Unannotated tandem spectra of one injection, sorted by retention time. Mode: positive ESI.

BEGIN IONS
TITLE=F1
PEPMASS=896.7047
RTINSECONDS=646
158.9662 16
197.9294 10
226.9511 30
354.8994 9
401.2887 9
441.2958 15
462.8854 9
480.4248 9
480.5498 100
481.5565 33
482.5610 9
508.5855 14
605.2830 9
762.8091 9
774.7922 11
848.9069 10
893.5684 12
894.5691 10
END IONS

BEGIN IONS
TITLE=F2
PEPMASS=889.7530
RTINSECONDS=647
136.1064 9
183.0745 10
226.9530 15
299.0739 10
409.1111 8
441.2987 12
469.2838 8
469.3334 8
469.9069 12
475.3617 8
519.2950 15
543.2915 10
821.5170 100
822.5204 80
823.5215 19
824.5303 12
843.5070 12
887.5422 10
END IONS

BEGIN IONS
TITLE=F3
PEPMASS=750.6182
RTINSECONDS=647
226.9532 7
253.0642 7
258.1541 7
310.9095 7
441.2933 10
521.2411 7
547.8198 7
582.8874 7
683.4359 10
693.3456 11
699.8313 8
709.3792 100
710.3801 57
711.3752 41
712.3798 33
747.8486 10
748.5076 9
748.8457 8
END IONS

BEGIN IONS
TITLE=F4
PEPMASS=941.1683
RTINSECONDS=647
158.0157 6
164.9255 5
226.9551 8
255.0241 6
294.9424 5
520.5800 6
521.5897 10
522.5972 100
523.5995 28
524.5983 7
632.2670 6
636.8679 5
896.4520 40
897.4506 26
898.4498 50
899.4522 32
899.5641 6
900.4557 8
END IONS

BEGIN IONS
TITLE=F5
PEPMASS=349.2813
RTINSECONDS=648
138.1290 48
227.2070 35
242.9189 41
263.0141 50
281.1718 42
304.0470 37
310.0404 43
347.1744 100
347.2453 72
347.2923 40
END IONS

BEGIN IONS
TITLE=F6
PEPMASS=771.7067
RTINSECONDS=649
158.9587 18
226.9494 100
300.9634 26
362.9200 28
430.9107 46
469.9289 18
493.2795 18
494.2793 19
498.9012 59
499.9134 33
504.8415 19
519.2910 26
522.3121 19
566.8882 30
609.4633 19
634.8896 34
701.4024 18
769.4492 25
END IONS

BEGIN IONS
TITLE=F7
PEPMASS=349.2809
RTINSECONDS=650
129.9860 73
137.0533 95
189.1035 66
196.1341 100
197.9720 73
217.1097 89
279.8194 70
282.9034 66
347.1343 68
347.2616 66
END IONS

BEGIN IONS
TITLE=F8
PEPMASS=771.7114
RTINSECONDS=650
226.9530 100
227.9579 24
243.0869 22
265.9691 15
355.3450 14
362.9234 37
430.9156 56
493.2718 18
495.2957 15
498.8978 26
519.2858 18
521.3200 19
566.8882 37
634.8563 21
634.8890 17
702.8665 20
739.4879 16
769.5474 24
END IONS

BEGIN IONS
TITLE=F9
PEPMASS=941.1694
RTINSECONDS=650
95.0797 5
158.9626 11
197.9860 6
200.9536 6
226.9535 25
244.9300 5
307.0980 6
469.8781 6
510.5814 6
522.5975 100
523.6006 41
524.5955 16
525.3904 9
540.8997 6
566.8926 7
673.9146 8
899.4564 10
908.4494 6
END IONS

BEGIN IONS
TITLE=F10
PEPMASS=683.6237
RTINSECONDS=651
158.9695 72
185.8856 57
255.0947 67
264.1160 53
269.2119 54
311.2964 86
320.8688 59
435.3249 62
442.3023 64
456.8828 58
477.9390 53
493.2455 54
517.8772 58
594.2570 54
634.8976 57
649.4496 54
680.3865 100
681.3781 95
END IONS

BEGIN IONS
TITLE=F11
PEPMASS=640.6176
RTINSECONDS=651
158.9655 63
166.0189 46
197.9775 50
226.9515 100
250.1831 51
255.2302 73
270.9767 66
283.2659 63
284.2704 53
309.2076 52
324.8445 47
326.1009 46
437.8819 48
447.9117 61
485.4327 48
603.8560 57
637.3991 51
638.4158 49
END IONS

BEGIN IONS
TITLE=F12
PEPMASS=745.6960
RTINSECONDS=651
127.0387 10
133.0850 10
200.9491 15
228.2162 10
265.9666 14
266.9563 11
325.2750 9
327.8819 10
430.9189 12
441.2983 13
469.2876 19
474.9422 9
517.2722 9
631.4151 11
709.3813 100
710.3765 20
743.4686 17
743.5751 9
END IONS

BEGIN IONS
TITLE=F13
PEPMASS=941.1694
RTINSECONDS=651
129.9882 5
185.2053 5
226.9483 10
310.0164 5
430.9362 5
519.9214 5
521.5746 6
521.7741 5
522.3288 6
522.5974 100
522.6972 8
523.5964 28
524.6106 17
525.3801 7
614.7151 5
896.4672 5
899.4506 7
938.7499 8
END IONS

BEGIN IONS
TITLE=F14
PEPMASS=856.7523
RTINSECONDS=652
441.2956 100
442.3011 25
540.2659 5
541.2693 5
END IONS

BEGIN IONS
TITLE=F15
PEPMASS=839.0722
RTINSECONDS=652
158.9617 18
226.9501 100
228.9557 17
257.2297 17
430.9092 23
439.5145 13
498.8917 13
523.3278 13
566.8884 21
634.8655 17
702.8660 27
703.8605 16
706.4244 14
771.4984 23
772.4899 20
835.5382 17
836.5369 35
837.5444 35
END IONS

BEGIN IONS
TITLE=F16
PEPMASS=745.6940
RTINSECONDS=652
139.1128 8
146.1078 8
158.9635 11
200.9502 9
226.9481 13
265.9616 10
435.2367 8
466.5357 9
469.2740 9
469.9311 10
471.1025 8
517.2685 12
518.2971 8
652.8855 8
709.3779 100
710.3857 18
743.4187 8
743.4542 11
END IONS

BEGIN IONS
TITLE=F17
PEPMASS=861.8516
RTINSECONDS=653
226.9489 4
265.9603 4
441.2955 100
442.2975 31
443.3042 8
444.3025 9
857.5145 15
858.5233 12
859.5306 20
END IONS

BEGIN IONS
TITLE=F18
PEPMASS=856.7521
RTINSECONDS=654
226.9488 4
315.1501 5
438.5060 8
441.2956 100
442.2983 31
540.2625 5
END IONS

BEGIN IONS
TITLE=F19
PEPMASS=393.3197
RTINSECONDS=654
149.0228 64
158.9580 89
189.0754 64
226.9596 82
246.2170 64
305.1439 67
321.3564 65
325.0982 80
325.1556 82
325.2274 64
334.2820 75
337.2937 82
352.1664 100
362.1993 73
391.1533 51
391.1842 84
391.2609 87
END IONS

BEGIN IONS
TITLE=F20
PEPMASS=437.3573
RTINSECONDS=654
135.0013 84
175.9513 86
184.8881 100
186.9773 93
188.9906 89
197.9797 74
221.2329 75
241.0953 77
242.2770 74
315.1500 86
320.8606 70
345.7140 88
371.1511 67
372.1657 72
395.2291 82
434.3942 81
435.2299 77
435.3029 74
END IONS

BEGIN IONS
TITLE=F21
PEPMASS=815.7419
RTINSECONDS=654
150.1259 97
205.0466 53
226.9477 80
243.0829 46
270.9759 68
306.1806 47
320.8572 51
334.2545 57
335.2530 100
361.2721 52
393.3029 58
447.9179 47
497.3095 96
498.9123 55
517.2782 62
521.8908 55
783.0051 53
813.4031 54
END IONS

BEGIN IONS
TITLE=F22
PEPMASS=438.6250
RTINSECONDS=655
117.9635 83
161.0948 71
161.1327 68
162.0961 58
212.2262 69
220.9375 62
267.2683 63
270.9731 58
289.0099 55
297.2162 69
298.3459 55
300.9671 100
301.1880 54
301.7270 71
303.8529 65
363.1701 62
372.1588 74
421.3931 74
END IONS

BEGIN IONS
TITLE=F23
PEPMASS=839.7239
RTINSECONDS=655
226.9499 28
227.9576 7
234.0087 7
301.0879 7
495.2946 14
496.2855 9
566.8882 18
625.3422 8
634.8749 7
702.8552 8
704.8557 7
770.8345 7
771.5001 100
772.5041 52
773.5051 28
774.5016 13
793.4739 9
837.5744 8
END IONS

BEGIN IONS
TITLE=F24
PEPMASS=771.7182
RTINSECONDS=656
145.1005 8
158.9615 8
161.1325 7
185.0414 10
226.9505 22
243.0816 8
311.2589 13
312.2628 13
430.9153 18
495.2926 77
496.2927 18
497.2862 7
498.9005 29
517.2764 100
518.2791 41
566.8843 13
634.8779 12
769.4763 9
END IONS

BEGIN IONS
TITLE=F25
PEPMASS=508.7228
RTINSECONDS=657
112.0444 26
188.1055 34
210.1152 27
237.1448 30
254.1226 29
256.2624 37
256.3011 77
284.2976 29
309.1509 26
352.9214 26
361.0795 28
373.2185 27
421.2280 25
441.2938 68
442.2944 100
442.3390 26
471.1011 45
494.7303 31
END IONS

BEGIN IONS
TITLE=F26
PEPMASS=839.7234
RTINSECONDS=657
226.9506 28
362.9290 7
430.9146 5
495.2891 9
517.2701 17
518.2806 7
522.6050 6
524.3441 4
566.8847 6
634.8596 7
702.8587 6
771.4996 100
772.5012 45
773.5100 13
793.4833 7
837.6071 5
END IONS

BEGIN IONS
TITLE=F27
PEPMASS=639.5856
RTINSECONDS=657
139.0729 54
158.9651 61
216.0929 48
227.9587 51
271.1562 49
283.2702 61
311.2887 53
352.9064 64
356.2410 57
362.9222 65
364.9363 48
365.1859 58
451.2004 52
524.8500 51
569.3110 100
570.3122 76
637.3887 72
637.8829 51
END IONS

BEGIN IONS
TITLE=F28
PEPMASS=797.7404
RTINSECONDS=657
185.0289 14
217.9572 12
226.9450 21
243.9370 12
312.9268 12
322.2310 14
325.0564 13
335.2626 18
377.2133 14
441.2993 14
519.2905 100
520.2972 18
620.8265 12
727.4756 16
793.5383 15
794.5411 13
795.4678 12
795.5088 35
END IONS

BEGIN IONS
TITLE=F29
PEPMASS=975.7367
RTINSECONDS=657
226.9475 63
299.0687 20
325.0661 15
362.9283 14
430.9114 13
441.3026 14
495.2947 19
517.2682 25
553.3995 13
634.8734 17
702.8604 14
771.4970 100
771.6331 15
772.5051 38
775.5403 14
793.4793 21
797.4759 14
838.8267 38
END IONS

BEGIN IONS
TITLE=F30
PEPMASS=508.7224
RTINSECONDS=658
127.0373 17
142.0616 16
150.1299 17
240.2647 21
242.2860 27
243.1075 19
256.2961 23
271.3327 30
284.2976 19
284.3229 24
339.2366 24
437.2237 17
441.2953 100
442.2950 29
455.8864 22
471.1018 29
492.5484 23
505.5499 32
END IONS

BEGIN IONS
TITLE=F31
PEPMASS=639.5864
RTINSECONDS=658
171.0578 34
199.0084 40
271.1460 38
283.2568 100
301.1802 38
303.1345 34
311.2952 38
313.9761 34
362.9391 39
363.1425 35
372.9565 46
443.8084 42
465.2208 42
491.3143 33
493.5529 35
569.3075 51
591.2125 37
592.2967 35
END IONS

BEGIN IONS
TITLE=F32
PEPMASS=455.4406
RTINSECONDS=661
135.0272 52
205.9544 42
216.9250 45
252.8757 100
257.2605 43
315.1138 50
327.1727 46
371.1620 54
371.2233 41
385.1803 69
397.2624 53
412.3020 55
413.2631 72
419.2602 44
452.5290 45
453.2155 57
453.2860 61
453.7794 47
END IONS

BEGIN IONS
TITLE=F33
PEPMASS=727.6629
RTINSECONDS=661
147.0815 21
147.9976 25
226.9515 27
300.9779 20
317.8926 20
318.8725 20
393.0736 22
460.9240 28
463.3793 21
469.9328 39
557.8755 21
652.3842 29
657.4100 25
685.4360 64
686.4368 100
725.4327 30
725.6687 33
725.7812 23
END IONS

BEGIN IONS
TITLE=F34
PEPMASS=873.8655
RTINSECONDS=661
129.9883 10
209.0442 10
226.9504 34
232.9358 12
265.9619 30
315.1597 10
316.1637 10
349.1273 10
352.8065 11
385.1920 12
415.2404 10
430.9079 13
438.4976 18
441.2953 100
442.2924 48
455.3134 87
456.3141 19
567.9024 11
END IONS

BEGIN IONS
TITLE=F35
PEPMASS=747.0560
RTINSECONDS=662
226.9521 6
693.3507 6
709.3812 100
710.3860 32
711.3810 18
END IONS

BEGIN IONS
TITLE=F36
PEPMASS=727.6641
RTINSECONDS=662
252.8795 29
256.8874 24
270.9705 23
311.1810 24
325.1139 29
330.2466 20
352.7847 23
430.9164 34
453.8984 29
456.8494 20
457.1897 21
524.8317 22
594.4325 23
594.9274 33
685.4326 79
686.4367 100
687.4540 31
723.4661 23
END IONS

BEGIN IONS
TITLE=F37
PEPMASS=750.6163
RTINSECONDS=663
226.9531 4
693.3497 5
709.3793 100
710.3819 43
711.3798 51
712.3809 19
713.3826 7
END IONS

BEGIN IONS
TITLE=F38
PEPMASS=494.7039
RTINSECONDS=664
226.9521 58
288.0837 10
294.9461 11
315.1544 14
336.8303 10
354.8157 12
362.9327 16
373.1996 12
452.3216 11
453.3039 11
455.3120 100
455.7984 10
456.3158 26
456.3713 10
458.3167 12
476.9036 10
479.8979 11
492.5561 32
END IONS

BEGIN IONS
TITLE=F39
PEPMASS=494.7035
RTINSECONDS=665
150.1230 16
226.9512 25
228.2309 12
242.2840 11
270.3113 15
327.1829 11
362.9297 27
381.3155 11
392.1660 11
423.1634 12
430.9181 20
443.6712 11
455.3103 100
456.3142 62
457.3034 11
459.2415 13
492.3116 15
492.5545 38
END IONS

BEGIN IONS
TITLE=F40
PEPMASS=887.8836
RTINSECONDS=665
158.9703 14
190.0126 12
217.1034 12
226.9521 36
243.9496 11
284.9884 12
301.0912 11
309.9809 11
368.1849 11
447.8975 11
455.2654 25
455.3120 100
456.3110 32
546.1359 11
548.2444 11
620.3541 13
756.4594 16
885.5668 16
END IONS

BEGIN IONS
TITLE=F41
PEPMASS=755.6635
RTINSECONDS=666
226.9504 8
455.3185 5
655.3245 5
695.3493 4
710.3850 18
711.3793 100
712.3824 66
713.3872 10
714.3844 6
752.4174 4
END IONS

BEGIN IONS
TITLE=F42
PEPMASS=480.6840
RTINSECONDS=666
135.0804 13
141.1673 15
149.0209 20
208.9666 13
228.2657 13
351.2163 19
393.8000 16
410.4700 13
411.7327 13
415.1555 13
441.2945 100
442.3047 48
443.2982 20
446.7750 14
477.5095 19
477.9134 15
478.3220 15
478.3842 17
END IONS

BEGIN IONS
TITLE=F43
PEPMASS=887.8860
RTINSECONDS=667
158.9632 7
184.8943 6
192.0675 7
226.9489 15
265.9616 8
361.2206 6
362.9196 7
385.2001 9
455.3135 100
456.3211 21
457.3168 9
466.5342 8
498.9098 7
584.8945 7
615.3470 7
731.4158 7
755.4455 8
885.5630 13
END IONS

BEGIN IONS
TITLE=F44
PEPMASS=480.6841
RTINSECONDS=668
106.9456 13
127.1497 14
141.1669 14
174.0169 15
226.9491 16
285.2906 12
312.0827 15
342.8641 12
364.8781 15
370.3833 12
389.1023 13
391.2758 12
435.8681 16
439.3709 19
441.2998 100
442.3011 17
478.2239 12
478.2834 17
END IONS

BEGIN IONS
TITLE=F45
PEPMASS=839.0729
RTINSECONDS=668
158.9609 16
200.1219 12
226.9513 100
227.9502 13
243.9401 21
268.1601 12
362.9273 39
498.9000 38
523.3196 20
566.8910 69
568.9589 13
634.8668 36
635.8694 14
702.8575 21
771.4997 28
772.4974 18
790.8762 13
837.5521 13
END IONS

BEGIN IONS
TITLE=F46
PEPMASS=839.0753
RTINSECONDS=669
158.9682 19
226.9497 100
244.1761 11
252.8773 12
281.0146 13
362.9271 18
427.8869 11
430.9144 21
433.1425 12
455.3175 13
555.3666 11
566.8893 33
702.8665 22
732.6777 11
772.5181 12
835.5645 12
835.6270 11
837.5728 15
END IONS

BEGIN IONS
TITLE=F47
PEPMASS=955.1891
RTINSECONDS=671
205.0010 7
226.9500 22
285.2231 8
337.1329 8
391.2124 8
510.6065 7
522.5938 100
523.6002 28
524.6110 9
524.8359 9
534.3878 8
536.2938 7
560.5415 7
566.8738 8
797.5156 9
798.5293 11
911.7537 8
952.6317 8
END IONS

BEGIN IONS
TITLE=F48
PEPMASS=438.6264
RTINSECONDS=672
212.2377 51
214.2520 100
226.9491 85
243.2818 53
243.9464 68
270.9762 70
272.3142 52
281.3219 61
313.2685 72
315.1555 68
363.1356 47
368.1198 48
371.1599 82
405.3089 71
415.6978 49
436.2255 48
436.8948 62
436.9738 48
END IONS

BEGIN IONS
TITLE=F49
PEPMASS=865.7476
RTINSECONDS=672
122.0965 5
226.9509 5
242.9245 6
325.2349 5
408.7613 5
430.9101 6
438.5019 14
439.5115 7
495.2938 22
543.3015 5
661.2352 5
797.5159 100
798.5187 55
799.5300 14
800.4908 6
801.5303 7
819.4940 11
865.7399 6
END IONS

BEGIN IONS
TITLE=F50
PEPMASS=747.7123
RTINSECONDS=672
693.3454 5
709.3790 100
710.3817 38
711.3785 42
712.3873 5
END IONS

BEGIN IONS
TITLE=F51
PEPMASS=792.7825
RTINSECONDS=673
226.9511 31
243.0865 23
311.2598 83
326.2153 22
456.8565 16
473.3076 19
495.2948 100
496.2950 26
517.2731 18
521.3063 25
536.5618 23
543.2902 89
613.4847 16
709.3765 46
710.3907 22
711.3788 22
712.3710 16
788.4664 16
END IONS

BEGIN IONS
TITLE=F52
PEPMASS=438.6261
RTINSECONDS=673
122.9207 75
129.9863 69
134.9997 89
136.9231 89
149.0236 80
172.1120 86
188.0300 71
215.2560 78
227.2050 77
242.2824 69
254.9556 77
294.8346 78
300.9730 100
333.2188 91
371.1616 92
382.0556 71
421.3864 71
436.1229 71
END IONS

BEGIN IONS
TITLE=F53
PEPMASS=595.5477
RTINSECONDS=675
107.9691 41
158.9620 40
173.0790 34
184.8916 34
190.0570 37
199.0964 37
226.9550 100
259.1054 40
260.1250 43
268.3011 35
282.3098 69
317.1554 36
362.9247 72
430.9138 55
438.2697 41
525.2877 60
593.3425 52
593.4359 42
END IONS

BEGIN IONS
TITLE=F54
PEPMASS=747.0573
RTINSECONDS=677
693.3467 6
709.3795 100
710.3824 32
711.3783 17
END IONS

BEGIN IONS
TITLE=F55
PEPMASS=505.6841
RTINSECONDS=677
226.9459 36
228.2337 35
256.2953 52
265.9633 98
270.3158 61
282.3105 38
291.8851 43
371.1766 49
396.1990 33
437.2351 100
441.2931 88
462.3443 34
463.3430 49
469.3470 34
480.2417 33
502.3584 33
503.2821 55
503.3663 40
END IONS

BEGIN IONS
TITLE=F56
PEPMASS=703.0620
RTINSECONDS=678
158.9630 34
226.9514 100
265.9558 13
271.0798 12
294.9393 18
362.9236 55
430.9141 90
431.9218 21
469.9228 11
498.9021 42
499.9118 13
502.8858 11
566.8907 25
634.8831 18
634.9343 10
635.4139 11
669.4481 10
701.3957 41
END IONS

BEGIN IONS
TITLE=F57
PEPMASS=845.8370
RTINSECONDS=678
158.9660 18
200.9524 16
217.0860 15
226.9499 100
243.9374 14
294.9362 27
297.0895 14
401.2657 17
409.3011 15
414.2270 15
430.9063 23
466.5237 14
673.5782 17
714.6256 14
818.1074 17
843.4963 17
843.5377 20
843.6704 19
END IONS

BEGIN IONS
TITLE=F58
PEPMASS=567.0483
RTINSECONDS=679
122.0924 14
130.1562 13
158.9634 73
158.9857 15
226.9515 100
230.9297 15
279.2506 15
310.3074 13
362.9271 67
430.9121 55
431.9106 22
432.9206 19
476.2877 15
500.7335 14
510.5589 16
564.3587 17
564.4921 18
565.3564 24
END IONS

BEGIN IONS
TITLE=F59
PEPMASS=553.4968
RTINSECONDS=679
122.0946 7
150.1257 6
171.0665 8
226.9520 8
238.9383 9
269.3122 6
282.3080 10
287.0518 6
351.2050 6
441.2232 7
497.2796 100
498.2845 33
499.2841 7
518.3485 6
550.6277 30
551.3571 66
551.6287 22
551.8218 6
END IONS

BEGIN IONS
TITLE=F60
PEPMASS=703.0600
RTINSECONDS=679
158.9656 32
173.0763 16
209.0356 12
226.9516 100
362.9261 21
430.9160 58
431.9135 14
456.8321 11
498.9001 29
566.9018 19
567.0446 13
569.2946 15
632.4437 11
635.9614 11
643.4802 11
669.4436 12
699.4682 13
701.3912 18
END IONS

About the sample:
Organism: Cyanobacteria
MS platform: maXis
Preparation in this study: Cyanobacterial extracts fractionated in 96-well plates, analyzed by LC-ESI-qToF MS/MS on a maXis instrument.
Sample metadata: method: LC-ESI-qToF MS/MS, maXis
Study: Cyanobacteria
Accession: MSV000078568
